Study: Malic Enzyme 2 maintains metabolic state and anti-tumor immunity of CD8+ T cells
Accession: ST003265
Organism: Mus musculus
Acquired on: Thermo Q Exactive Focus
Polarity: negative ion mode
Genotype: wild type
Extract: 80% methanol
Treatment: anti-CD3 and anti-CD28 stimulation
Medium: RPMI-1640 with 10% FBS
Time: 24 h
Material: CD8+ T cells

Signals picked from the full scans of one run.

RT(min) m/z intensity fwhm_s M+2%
10.75 217.030 9.1e5 19 -
10.75 236.993 3.7e5 38 -
10.75 216.998 2.5e5 15 -
10.75 203.991 2.3e5 27 -
10.75 84.009 1.5e5 19 -
10.75 159.015 1.4e5 64 -
10.77 146.966 1.1e6 18 -
10.78 106.041 5.1e5 7 -
10.78 75.009 3.9e5 28 -
10.81 374.993 5.4e5 13 -
10.81 360.978 1.7e5 15 -
10.81 366.995 1.6e5 16 -
10.83 216.998 3.4e5 8 -
10.83 284.991 3.4e5 65 -
10.84 121.030 1.0e6 27 -
10.84 187.010 7.1e5 46 18
10.84 359.016 2.2e5 9 -
10.84 143.992 1.9e5 19 -
10.84 332.982 1.4e5 14 -
10.86 114.937 2.1e6 4 -
10.86 115.040 6.5e5 25 -
10.86 264.947 2.7e5 68 -
10.86 231.979 2.0e5 9 -
10.86 158.911 1.7e5 25 -
10.87 156.991 5.6e5 129 -
10.87 188.972 3.0e5 74 -
10.87 230.047 2.5e5 18 -
10.89 174.993 2.0e6 20 -
10.89 112.986 9.2e5 81 -
10.89 148.044 7.9e5 20 6
10.92 142.021 5.8e5 5 -
10.92 271.005 4.0e5 6 -
10.93 367.106 2.8e5 9 -
10.93 146.961 1.4e5 12 -
10.95 127.002 1.9e6 6 -
10.95 180.067 5.5e5 15 -
10.95 181.072 3.8e5 20 -
10.95 176.984 2.5e5 56 -
10.97 116.935 1.2e6 21 -
10.97 116.072 4.6e5 41 -
